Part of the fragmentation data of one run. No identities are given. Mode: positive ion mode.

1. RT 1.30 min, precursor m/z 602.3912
602.3970 : 8% | 544.3401 : 100% | 542.6207 : 3% | 542.3206 : 1% | 526.3338 : 6% | 526.3163 : 2% | 221.0042 : 1% | 184.0735 : 15% | 104.1079 : 3%

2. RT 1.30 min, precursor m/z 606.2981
606.2931 : 100% | 561.2659 : 9% | 548.3378 : 18% | 496.2088 : 4% | 496.1789 : 8% | 412.0371 : 11% | 217.0213 : 12% | 184.0748 : 13% | 104.1064 : 4%

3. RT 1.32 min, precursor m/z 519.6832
502.3265 : 72% | 501.3990 : 60% | 501.3386 : 11% | 465.3713 : 58% | 391.3713 : 5% | 391.2862 : 10% | 389.3410 : 30% | 353.2788 : 19% | 347.3108 : 5% | 283.2425 : 9% | 279.2375 : 9% | 227.1803 : 12% | 184.0730 : 100%

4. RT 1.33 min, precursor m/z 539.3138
539.3154 : 100% | 502.3333 : 14% | 499.2373 : 3% | 455.1848 : 16% | 371.0596 : 11% | 337.2738 : 7% | 319.1945 : 8% | 295.0020 : 5% | 195.0377 : 3% | 184.0748 : 5% | 162.9511 : 1% | 124.9999 : 3% | 104.1077 : 10%

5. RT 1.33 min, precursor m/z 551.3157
551.3142 : 100% | 521.7797 : 11% | 502.3324 : 20% | 479.1816 : 9% | 463.1952 : 1% | 455.1828 : 4% | 240.1001 : 10% | 184.0718 : 5% | 136.9355 : 2% | 104.1109 : 11%

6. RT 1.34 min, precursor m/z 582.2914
582.2900 : 100% | 526.2697 : 2% | 523.2276 : 20% | 523.2113 : 4% | 343.1935 : 13% | 184.0737 : 1% | 104.1132 : 1% | 104.1048 : 2% | 86.0973 : 1%

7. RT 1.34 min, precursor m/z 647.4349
647.4360 : 100% | 630.2788 : 8% | 629.2734 : 2% | 612.3523 : 3% | 586.1942 : 5% | 558.2766 : 5% | 443.1892 : 3% | 319.1994 : 8% | 217.0209 : 3% | 118.9263 : 2% | 104.1075 : 11% | 60.0877 : 1%

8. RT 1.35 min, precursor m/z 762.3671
762.3737 : 51% | 726.2615 : 3% | 568.3593 : 50% | 568.3369 : 100% | 550.3325 : 7% | 291.2598 : 2% | 184.0718 : 10%

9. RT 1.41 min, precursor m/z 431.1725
431.1747 : 100% | 375.1131 : 18% | 335.1778 : 6% | 319.0501 : 7% | 279.1132 : 6% | 271.2097 : 3% | 243.0219 : 3% | 237.0831 : 54% | 223.0514 : 9% | 215.1428 : 3% | 195.0364 : 37% | 147.1172 : 2% | 134.9780 : 3% | 116.9684 : 13%

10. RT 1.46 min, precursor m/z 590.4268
590.4253 : 100% | 588.5704 : 6% | 573.4001 : 37% | 571.6342 : 2% | 555.3973 : 2% | 531.2411 : 5% | 447.2561 : 3% | 291.2325 : 11% | 247.2040 : 4% | 177.1122 : 6% | 149.0941 : 2% | 133.0868 : 4% | 121.0662 : 3% | 89.0610 : 3%

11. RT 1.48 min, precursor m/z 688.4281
688.4181 : 100% | 671.2994 : 4% | 629.3437 : 34% | 629.2985 : 10% | 505.3823 : 4% | 505.3505 : 19% | 496.3496 : 2% | 496.3339 : 1% | 300.2947 : 5% | 195.0401 : 2% | 184.0724 : 6% | 104.1112 : 2%

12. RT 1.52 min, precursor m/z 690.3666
690.3671 : 20% | 630.2006 : 1% | 496.3388 : 100% | 478.3232 : 5% | 184.0729 : 35%

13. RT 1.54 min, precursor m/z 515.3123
515.3128 : 100% | 485.7856 : 10% | 478.3282 : 23% | 478.2650 : 10% | 419.1891 : 2% | 346.0020 : 3% | 313.2748 : 7% | 295.2034 : 3% | 286.9631 : 3% | 240.1109 : 4% | 240.0989 : 3% | 162.9429 : 4% | 104.1079 : 11% | 86.0935 : 2%

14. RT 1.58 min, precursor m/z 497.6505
495.7736 : 6% | 479.3329 : 47% | 420.2598 : 3% | 314.2781 : 7% | 313.2736 : 2% | 258.1107 : 3% | 185.0766 : 35% | 184.0740 : 100% | 166.0627 : 3% | 125.0004 : 9% | 105.1115 : 7% | 104.1086 : 24% | 86.0986 : 5% | 60.0844 : 2%

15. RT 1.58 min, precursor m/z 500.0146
497.3352 : 16% | 481.3367 : 8% | 479.3355 : 8% | 420.2633 : 4% | 314.2740 : 9% | 313.2748 : 9% | 186.0780 : 9% | 185.0768 : 31% | 184.0737 : 100% | 166.0652 : 23% | 126.0052 : 5% | 125.0003 : 16% | 104.1115 : 4% | 86.0963 : 7%

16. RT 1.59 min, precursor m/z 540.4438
540.4377 : 51% | 528.3519 : 44% | 522.4239 : 66% | 510.7847 : 48% | 504.4085 : 38% | 484.2803 : 22% | 481.2048 : 34% | 478.3282 : 36% | 478.2607 : 21% | 437.2022 : 100% | 363.2845 : 19% | 345.2109 : 41% | 313.2780 : 23% | 104.1082 : 76%

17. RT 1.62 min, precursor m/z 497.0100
494.7843 : 3% | 494.7589 : 2% | 479.3311 : 7% | 478.3290 : 53% | 419.2565 : 4% | 313.2749 : 8% | 258.1105 : 5% | 185.0756 : 3% | 184.0735 : 100% | 166.0645 : 2% | 125.0003 : 13% | 104.1087 : 25% | 86.0986 : 8% | 60.0849 : 2%

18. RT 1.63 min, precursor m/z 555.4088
500.4302 : 1% | 497.3450 : 100% | 496.3368 : 12% | 479.3313 : 9% | 314.2831 : 1% | 258.1087 : 1% | 185.0779 : 3% | 184.0732 : 12% | 105.1120 : 1% | 104.1101 : 4%

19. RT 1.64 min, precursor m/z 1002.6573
1002.6612 : 100% | 999.4787 : 1% | 999.4424 : 1% | 991.6702 : 16% | 754.9938 : 1% | 599.4628 : 1% | 599.4293 : 1% | 518.3202 : 1% | 510.3488 : 1% | 506.3740 : 1% | 496.3383 : 20% | 478.3296 : 3% | 184.0749 : 2% | 104.1082 : 1%

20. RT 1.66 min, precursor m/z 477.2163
477.2164 : 39% | 435.2010 : 11% | 435.1665 : 100% | 433.7942 : 3% | 417.1559 : 4% | 379.1114 : 11% | 229.0027 : 41% | 183.0423 : 26% | 165.0305 : 7% | 159.0147 : 2% | 135.0181 : 1% | 83.0475 : 6%

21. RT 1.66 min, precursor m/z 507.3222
507.3281 : 100% | 498.3302 : 12% | 496.3427 : 16% | 478.3312 : 27% | 478.3188 : 7% | 466.1489 : 8% | 462.2855 : 15% | 459.2423 : 6% | 385.2014 : 4% | 313.2787 : 5% | 195.0550 : 5% | 195.0361 : 13% | 184.0721 : 4% | 104.1072 : 12%

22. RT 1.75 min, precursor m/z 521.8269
504.3946 : 3% | 504.3440 : 67% | 503.4114 : 37% | 485.3902 : 6% | 467.3869 : 5% | 391.3509 : 8% | 343.2612 : 3% | 245.2307 : 4% | 184.0949 : 6% | 184.0732 : 100% | 166.0655 : 3% | 145.1019 : 3% | 124.9973 : 3% | 104.1085 : 13%

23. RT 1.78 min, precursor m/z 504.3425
504.3483 : 100% | 445.2651 : 9% | 195.0360 : 1% | 163.0195 : 5% | 125.0008 : 10%

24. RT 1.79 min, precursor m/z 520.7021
502.3921 : 54% | 484.3915 : 28% | 466.3708 : 7% | 461.2444 : 27% | 184.0728 : 100% | 104.1099 : 21%

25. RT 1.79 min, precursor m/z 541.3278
541.3289 : 100% | 511.7996 : 3% | 511.7842 : 13% | 504.3650 : 5% | 504.3484 : 6% | 504.2740 : 5% | 500.2033 : 12% | 339.2915 : 6% | 321.2125 : 4% | 316.9583 : 4% | 184.0718 : 4% | 125.0012 : 3% | 104.1076 : 10% | 86.1007 : 4%

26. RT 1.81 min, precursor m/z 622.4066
622.4026 : 100% | 563.2769 : 11% | 560.3131 : 3% | 560.3029 : 6% | 503.2385 : 5% | 459.2114 : 4% | 458.2425 : 4% | 439.2875 : 6% | 274.9385 : 4% | 184.0978 : 2% | 184.0737 : 62% | 146.9803 : 2% | 125.0023 : 5% | 104.1090 : 3%

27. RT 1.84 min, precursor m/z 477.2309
435.1706 : 100% | 417.1576 : 19% | 379.1093 : 25% | 361.0984 : 11% | 229.0021 : 52% | 215.0835 : 2% | 183.0578 : 6% | 183.0410 : 23% | 165.0297 : 14% | 159.0200 : 8% | 147.0207 : 4% | 129.0131 : 3% | 117.0111 : 3% | 83.0516 : 1%

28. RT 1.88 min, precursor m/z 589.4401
589.4443 : 100% | 571.4315 : 4% | 571.4069 : 3% | 553.4304 : 4% | 548.3320 : 1% | 529.3182 : 2% | 473.1415 : 1% | 473.1190 : 7% | 465.1991 : 2% | 395.0732 : 26% | 339.2490 : 12% | 337.2380 : 2% | 201.0454 : 9% | 104.1157 : 1%

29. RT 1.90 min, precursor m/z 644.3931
644.3911 : 100% | 642.3717 : 4% | 642.3074 : 14% | 603.1590 : 9% | 585.3146 : 21% | 584.3002 : 5% | 584.2747 : 9% | 461.3491 : 9% | 461.3264 : 23% | 461.2870 : 6% | 448.9878 : 5% | 441.2367 : 3% | 184.0739 : 12% | 104.1081 : 7%

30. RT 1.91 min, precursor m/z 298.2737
298.2693 : 100% | 256.9733 : 7% | 256.9657 : 10% | 197.0919 : 3% | 127.0855 : 15%

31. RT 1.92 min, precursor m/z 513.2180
513.2163 : 72% | 494.3541 : 3% | 457.1516 : 100% | 393.1826 : 2% | 393.0995 : 2% | 319.1911 : 15% | 232.9816 : 12% | 184.0688 : 2% | 148.8871 : 2%

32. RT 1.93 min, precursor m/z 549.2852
549.2848 : 100% | 531.3690 : 3% | 530.3500 : 2% | 490.2611 : 3% | 490.2338 : 5% | 435.1593 : 1% | 184.0909 : 1% | 184.0741 : 3% | 183.0473 : 1% | 104.1086 : 2% | 59.0747 : 3% | 59.0639 : 15%

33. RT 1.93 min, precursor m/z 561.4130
561.4119 : 100% | 543.3983 : 4% | 502.2379 : 10% | 501.2299 : 8% | 355.0541 : 13% | 354.0496 : 3% | 309.0804 : 2% | 308.1078 : 3% | 308.0875 : 7% | 281.1721 : 4% | 195.0397 : 2% | 190.0261 : 2% | 135.0182 : 2% | 104.1045 : 3%

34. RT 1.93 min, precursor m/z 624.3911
624.3862 : 100% | 622.4228 : 2% | 430.2663 : 1% | 185.0730 : 3% | 184.0733 : 50% | 125.0084 : 1% | 124.9989 : 1% | 104.1059 : 1%

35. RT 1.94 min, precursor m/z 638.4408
638.4399 : 100% | 636.4125 : 3% | 582.2001 : 5% | 578.3066 : 2% | 549.3028 : 2% | 548.2982 : 2% | 510.3524 : 2% | 492.2677 : 1% | 184.0732 : 31% | 125.0163 : 1% | 124.9982 : 1%

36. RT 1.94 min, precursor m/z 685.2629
685.2618 : 67% | 629.1857 : 2% | 435.1637 : 9% | 342.0164 : 2% | 341.0239 : 4% | 195.0358 : 100% | 152.9888 : 1% | 134.9789 : 2% | 116.9688 : 12%

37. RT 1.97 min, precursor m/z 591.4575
591.4646 : 100% | 573.4521 : 26% | 573.4240 : 10% | 561.3197 : 7% | 555.4438 : 10% | 533.3514 : 38% | 490.3614 : 6% | 473.2702 : 35% | 436.1786 : 26% | 435.1772 : 9% | 327.2835 : 5% | 195.0362 : 8% | 184.0757 : 18% | 104.1059 : 6%

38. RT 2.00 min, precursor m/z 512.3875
510.7581 : 10% | 494.3510 : 68% | 492.3734 : 6% | 492.3496 : 4% | 435.2877 : 8% | 329.3038 : 5% | 329.2884 : 5% | 328.2948 : 4% | 186.0778 : 42% | 185.0759 : 45% | 184.0726 : 100% | 124.9992 : 14% | 105.1116 : 8% | 104.1083 : 31%

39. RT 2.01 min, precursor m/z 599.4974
581.4714 : 5% | 540.3115 : 20% | 526.3171 : 20% | 510.3518 : 52% | 470.2212 : 14% | 459.2662 : 19% | 435.1729 : 9% | 319.1934 : 100% | 219.1751 : 15% | 185.0692 : 12% | 184.0699 : 17% | 104.1195 : 10% | 104.1085 : 24% | 59.0625 : 6%

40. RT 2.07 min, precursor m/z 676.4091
676.4181 : 100% | 617.3456 : 13% | 616.3527 : 7% | 616.1777 : 53% | 591.1600 : 2% | 572.1558 : 2% | 557.2958 : 8% | 557.1683 : 3% | 493.3493 : 9% | 482.3572 : 5% | 433.2968 : 11% | 407.2681 : 2% | 185.0737 : 2% | 184.0718 : 4%

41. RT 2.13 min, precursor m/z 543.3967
543.3983 : 100% | 487.1568 : 13% | 441.2174 : 6% | 413.0559 : 6% | 195.0360 : 6%

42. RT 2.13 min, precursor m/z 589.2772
589.2791 : 15% | 533.1219 : 21% | 427.0162 : 4% | 395.1007 : 4% | 395.0771 : 100% | 377.0609 : 14% | 219.0582 : 1% | 201.0442 : 65% | 140.9908 : 6% | 101.0728 : 14% | 59.0670 : 2% | 59.0605 : 5%

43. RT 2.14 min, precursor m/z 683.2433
683.2445 : 65% | 195.0360 : 100% | 152.9889 : 1% | 134.9787 : 2% | 116.9681 : 11%

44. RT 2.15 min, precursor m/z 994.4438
994.4540 : 37% | 977.4260 : 11% | 977.3991 : 3% | 921.4305 : 1% | 921.3666 : 11% | 865.2998 : 16% | 506.2425 : 39% | 489.2167 : 100% | 433.1538 : 50% | 377.0913 : 20% | 321.0245 : 1%

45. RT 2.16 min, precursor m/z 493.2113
493.2117 : 3% | 433.1538 : 100% | 431.7974 : 4% | 377.0902 : 41% | 335.1782 : 21% | 321.0291 : 25% | 279.1168 : 10% | 271.2072 : 14% | 244.9894 : 4% | 239.0009 : 3% | 223.0516 : 12% | 215.1438 : 7% | 205.0405 : 2% | 147.0220 : 2%

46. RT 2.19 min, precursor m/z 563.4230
563.4280 : 100% | 507.2986 : 1% | 504.2512 : 8% | 503.2856 : 2% | 503.2522 : 2% | 503.2268 : 2% | 489.2100 : 1% | 369.0443 : 2% | 339.2705 : 2% | 339.2502 : 14% | 283.1895 : 4% | 277.1851 : 1% | 195.0350 : 1% | 162.9501 : 3%

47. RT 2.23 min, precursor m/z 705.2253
705.2312 : 100% | 664.4182 : 2% | 664.3837 : 7% | 645.3567 : 3% | 511.2014 : 49% | 455.1360 : 19% | 448.9961 : 59% | 406.9663 : 3% | 362.8914 : 8% | 217.0193 : 9%

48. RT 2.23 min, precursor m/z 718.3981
718.4047 : 29% | 682.2639 : 2% | 677.3778 : 1% | 677.2676 : 1% | 659.3374 : 5% | 658.2689 : 4% | 658.2169 : 2% | 646.4196 : 4% | 524.3719 : 100% | 524.3284 : 3% | 506.3659 : 7% | 184.0735 : 37%

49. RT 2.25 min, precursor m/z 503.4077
503.4064 : 100% | 485.3979 : 10% | 444.3235 : 5% | 309.1798 : 8% | 195.0369 : 6%

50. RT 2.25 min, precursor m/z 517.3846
517.3845 : 100% | 499.3822 : 11% | 499.2537 : 9% | 461.1746 : 8% | 458.2620 : 17% | 457.1796 : 11% | 415.1412 : 2% | 239.1655 : 3% | 238.9997 : 17% | 237.1412 : 12%

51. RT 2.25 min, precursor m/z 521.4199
521.4167 : 100% | 503.4166 : 6% | 503.3991 : 19% | 427.0180 : 32% | 195.0314 : 27% | 184.0719 : 4%

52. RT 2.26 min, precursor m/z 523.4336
523.4306 : 59% | 521.6847 : 8% | 482.1658 : 10% | 469.4037 : 7% | 463.3082 : 7% | 463.1713 : 100% | 455.1269 : 9% | 445.1746 : 14% | 445.1453 : 7% | 427.0131 : 16% | 329.3224 : 8% | 295.1942 : 19% | 206.9325 : 8% | 184.0739 : 25%

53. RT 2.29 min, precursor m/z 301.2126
301.2107 : 100% | 242.1285 : 9% | 200.0579 : 4%

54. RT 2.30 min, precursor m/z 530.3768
530.3773 : 38% | 507.2570 : 1% | 507.2411 : 2% | 489.2662 : 2% | 489.2217 : 100% | 487.6820 : 3% | 471.3094 : 22% | 251.0026 : 1% | 232.9828 : 30% | 148.8874 : 4% | 104.1113 : 2%

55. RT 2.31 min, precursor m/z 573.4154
573.4189 : 100% | 555.4284 : 4% | 453.2168 : 10% | 453.1825 : 46% | 195.0362 : 81% | 116.9715 : 5% | 116.9651 : 2%

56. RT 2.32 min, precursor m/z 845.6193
845.6255 : 100% | 842.9990 : 3% | 785.4722 : 7% | 785.4275 : 26% | 651.4460 : 59% | 651.3423 : 5% | 650.4387 : 9% | 184.0733 : 11% | 104.1075 : 4%

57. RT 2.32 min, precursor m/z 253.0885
253.0885 : 10% | 195.0362 : 100% | 152.9897 : 4% | 134.9808 : 5% | 116.9690 : 75% | 114.9492 : 3% | 88.9369 : 4% | 59.0641 : 43%

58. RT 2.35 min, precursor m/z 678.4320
618.2468 : 20% | 618.1901 : 44% | 618.1686 : 25% | 575.1917 : 49% | 557.1742 : 19% | 184.0736 : 100% | 104.1089 : 11%

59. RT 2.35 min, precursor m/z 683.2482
683.2549 : 29% | 683.2399 : 5% | 664.2587 : 7% | 623.3353 : 9% | 562.3209 : 15% | 554.8828 : 4% | 554.8699 : 4% | 554.8354 : 100% | 554.3354 : 30% | 546.3327 : 6% | 427.0161 : 39% | 421.2071 : 6% | 324.9080 : 10% | 104.1074 : 8%

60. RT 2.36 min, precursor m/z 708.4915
708.4860 : 18% | 650.4401 : 100% | 649.3393 : 3% | 648.3188 : 9% | 648.3014 : 15% | 545.2099 : 20% | 525.3734 : 3% | 510.7665 : 22% | 184.0714 : 24% | 104.1053 : 1%

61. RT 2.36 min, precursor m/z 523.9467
506.3600 : 92% | 447.2860 : 12% | 341.3151 : 3% | 341.3003 : 5% | 258.1135 : 4% | 184.0734 : 100% | 125.0014 : 10%

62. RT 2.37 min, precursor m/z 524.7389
522.7140 : 6% | 506.3603 : 48% | 447.2876 : 3% | 341.3052 : 7% | 258.1097 : 4% | 184.0737 : 100% | 166.0628 : 3% | 125.0006 : 9% | 104.1090 : 28% | 86.0987 : 6% | 60.0849 : 2%

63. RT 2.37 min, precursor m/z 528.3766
528.3805 : 38% | 524.3728 : 14% | 510.3771 : 2% | 506.3700 : 11% | 447.2962 : 9% | 341.3046 : 16% | 258.1203 : 2% | 186.0762 : 3% | 184.0731 : 100% | 166.0646 : 15% | 124.9994 : 17% | 104.1079 : 9% | 86.0991 : 2%

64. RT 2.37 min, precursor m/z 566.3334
566.3414 : 15% | 548.3337 : 7% | 433.2289 : 17% | 372.0566 : 100% | 371.0536 : 41% | 330.0126 : 9% | 311.9994 : 9% | 311.0004 : 7% | 268.9467 : 7% | 196.0386 : 15% | 195.0358 : 25% | 116.9687 : 8%

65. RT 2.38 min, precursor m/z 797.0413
797.0366 : 100% | 794.5457 : 4% | 785.4347 : 2% | 682.3289 : 2% | 546.3932 : 1% | 546.3534 : 14% | 535.3609 : 3% | 524.3705 : 17% | 506.3558 : 4% | 490.3072 : 1% | 487.2835 : 1% | 487.2697 : 2% | 184.0720 : 2% | 104.1081 : 7%

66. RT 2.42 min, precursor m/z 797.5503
797.5408 : 100% | 794.9998 : 2% | 786.4625 : 1% | 547.3509 : 4% | 546.3539 : 9% | 535.3476 : 2% | 525.3745 : 5% | 524.3707 : 11% | 515.2382 : 9% | 506.3558 : 6% | 487.2735 : 2% | 341.2982 : 1% | 184.0737 : 4% | 104.1089 : 4%

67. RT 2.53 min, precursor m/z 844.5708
844.5742 : 100% | 826.5028 : 2% | 826.4484 : 5% | 785.4321 : 1% | 650.4744 : 4% | 650.4374 : 21% | 562.1954 : 1% | 561.8443 : 1% | 506.3039 : 2% | 506.2874 : 3% | 503.2487 : 3% | 184.0727 : 5% | 162.9518 : 1% | 104.1094 : 2%

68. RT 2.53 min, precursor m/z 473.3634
473.3581 : 100% | 279.1016 : 4% | 279.0885 : 9% | 237.0892 : 5% | 195.0367 : 36%

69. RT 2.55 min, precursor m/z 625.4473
625.4468 : 100% | 617.4937 : 6% | 617.4708 : 15% | 59.0635 : 3%

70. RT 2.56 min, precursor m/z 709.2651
709.2625 : 76% | 445.0283 : 10% | 427.0129 : 100% | 324.9181 : 4% | 324.9010 : 3% | 250.9932 : 4% | 232.9861 : 2% | 146.8757 : 3%

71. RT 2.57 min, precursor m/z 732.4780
732.4747 : 100% | 673.4145 : 15% | 673.3741 : 9% | 672.3940 : 5% | 634.4408 : 4% | 613.3660 : 3% | 549.4265 : 6% | 549.3906 : 4% | 531.4081 : 4% | 489.3762 : 1% | 489.3465 : 6% | 184.0834 : 1% | 184.0700 : 1%

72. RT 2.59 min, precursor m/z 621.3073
621.3037 : 100% | 603.0450 : 32% | 603.0222 : 9% | 603.0112 : 4% | 565.2425 : 9% | 565.2106 : 6% | 560.9846 : 11% | 445.0265 : 4% | 427.0097 : 56% | 425.6772 : 6% | 353.1912 : 11% | 324.9059 : 9% | 232.9862 : 15% | 165.0332 : 5%

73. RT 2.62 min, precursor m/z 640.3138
640.3110 : 100% | 638.3039 : 3% | 584.2479 : 37% | 583.2710 : 3% | 583.2434 : 14% | 582.2454 : 2% | 528.1860 : 11% | 527.1829 : 10% | 526.1804 : 3% | 472.1379 : 2% | 395.0908 : 2% | 394.0896 : 2% | 339.0284 : 3% | 337.0271 : 1%

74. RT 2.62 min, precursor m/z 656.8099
656.8058 : 10% | 654.3251 : 4% | 648.3004 : 3% | 639.3090 : 100% | 638.3154 : 3% | 637.3022 : 56% | 583.2447 : 36% | 582.2454 : 11% | 581.2416 : 20% | 527.1860 : 8% | 526.1848 : 4% | 525.1816 : 6% | 338.0268 : 2% | 337.0230 : 5%

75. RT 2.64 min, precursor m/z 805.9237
805.9218 : 91% | 797.4055 : 79% | 656.2866 : 27% | 654.3302 : 5% | 654.3150 : 2% | 637.3025 : 100% | 581.2569 : 20% | 581.2352 : 25% | 525.2047 : 1% | 525.1777 : 13% | 469.1180 : 2% | 321.2109 : 9%

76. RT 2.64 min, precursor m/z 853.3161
853.3126 : 100% | 659.2841 : 80% | 217.0170 : 39%

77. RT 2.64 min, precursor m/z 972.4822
972.4808 : 19% | 654.3289 : 27% | 637.3042 : 100% | 581.2411 : 13% | 525.1782 : 2%

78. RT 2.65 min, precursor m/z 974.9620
974.9523 : 77% | 966.4441 : 3% | 659.2840 : 77% | 659.2187 : 1% | 656.3362 : 2% | 655.3285 : 4% | 654.3275 : 14% | 640.3113 : 2% | 639.3268 : 2% | 639.3053 : 3% | 638.3062 : 5% | 637.3040 : 100% | 581.2391 : 21% | 525.1749 : 3%

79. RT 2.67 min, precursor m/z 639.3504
583.2477 : 100% | 582.2456 : 21% | 581.2435 : 2% | 527.1862 : 25% | 526.1817 : 12% | 525.1752 : 2% | 471.1224 : 3% | 470.1191 : 3% | 395.0911 : 5% | 394.0906 : 5% | 393.0848 : 3% | 339.0269 : 4% | 338.0258 : 5% | 337.0237 : 5%

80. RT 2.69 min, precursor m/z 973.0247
655.3351 : 13% | 654.3307 : 27% | 638.3088 : 50% | 637.3047 : 100% | 635.2971 : 1% | 582.2453 : 6% | 581.2416 : 16% | 525.1840 : 2%

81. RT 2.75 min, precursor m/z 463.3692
445.0564 : 11% | 427.3729 : 6% | 403.4037 : 16% | 403.2148 : 38% | 381.3250 : 21% | 229.8950 : 12% | 195.0362 : 100% | 165.0900 : 3% | 116.9692 : 11%

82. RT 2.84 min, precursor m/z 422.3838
422.3870 : 48% | 405.3619 : 43% | 321.2138 : 22% | 319.2832 : 100% | 301.2833 : 14% | 196.0398 : 4% | 195.0351 : 8% | 169.1942 : 4% | 151.0971 : 25% | 149.0258 : 3% | 133.0854 : 6% | 97.1034 : 4% | 89.0606 : 8% | 57.0735 : 4%

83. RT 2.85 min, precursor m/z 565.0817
565.0820 : 9% | 371.0542 : 100% | 353.0435 : 3% | 329.0079 : 13% | 310.9958 : 6% | 295.0049 : 2% | 268.9517 : 4% | 195.0356 : 31% | 184.8557 : 1% | 116.9687 : 5%

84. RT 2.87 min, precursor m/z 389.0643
389.0660 : 5% | 371.0545 : 18% | 329.0071 : 1% | 195.0359 : 100% | 152.9887 : 2% | 134.9787 : 5% | 116.9684 : 41%

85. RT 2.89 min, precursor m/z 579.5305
579.5334 : 96% | 561.4906 : 100% | 561.3925 : 11% | 543.4658 : 14% | 403.3555 : 12% | 385.4010 : 9% | 385.3774 : 85% | 385.2049 : 9% | 324.3243 : 73% | 307.2581 : 18% | 263.2407 : 6% | 185.1154 : 6% | 125.0980 : 6% | 97.1046 : 17%

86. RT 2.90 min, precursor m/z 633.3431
633.3372 : 100% | 616.1896 : 9% | 616.1718 : 26% | 615.2361 : 21% | 615.1859 : 5% | 615.1483 : 12% | 571.1798 : 39% | 555.1498 : 6% | 498.1434 : 31% | 353.2020 : 4% | 299.1384 : 14% | 195.0358 : 8% | 59.0713 : 5% | 59.0634 : 4%

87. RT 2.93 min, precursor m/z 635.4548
635.4532 : 100% | 579.2282 : 3% | 575.3188 : 2% | 553.2294 : 3% | 493.2205 : 4% | 483.1101 : 3% | 373.2214 : 3% | 355.2149 : 15% | 337.2255 : 3% | 337.1984 : 3% | 184.0685 : 2% | 59.0608 : 1%

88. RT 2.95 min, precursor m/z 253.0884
253.0876 : 12% | 195.0360 : 100% | 152.9913 : 3% | 134.9786 : 5% | 116.9683 : 74% | 114.9538 : 3% | 88.9392 : 3% | 59.0642 : 38%

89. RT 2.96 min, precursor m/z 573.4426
573.4439 : 70% | 537.4196 : 13% | 513.3316 : 3% | 195.0359 : 100% | 134.9816 : 10% | 116.9685 : 7%

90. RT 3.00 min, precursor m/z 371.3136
355.0680 : 8% | 353.0550 : 5% | 329.0075 : 36% | 310.9970 : 18% | 295.0019 : 4% | 292.9993 : 4% | 281.0483 : 4% | 268.9462 : 17% | 266.9959 : 8% | 195.0356 : 100% | 184.8558 : 5% | 159.0172 : 5% | 134.9784 : 5% | 116.9685 : 61%

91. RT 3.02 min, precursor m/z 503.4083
468.3647 : 26% | 467.3811 : 86% | 443.2702 : 89% | 327.2231 : 7% | 309.2149 : 100% | 309.1844 : 28% | 195.0318 : 44% | 116.9637 : 4%

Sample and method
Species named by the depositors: Homo sapiens/Rattus norvegicus
Method: QTOF positive mode
Project: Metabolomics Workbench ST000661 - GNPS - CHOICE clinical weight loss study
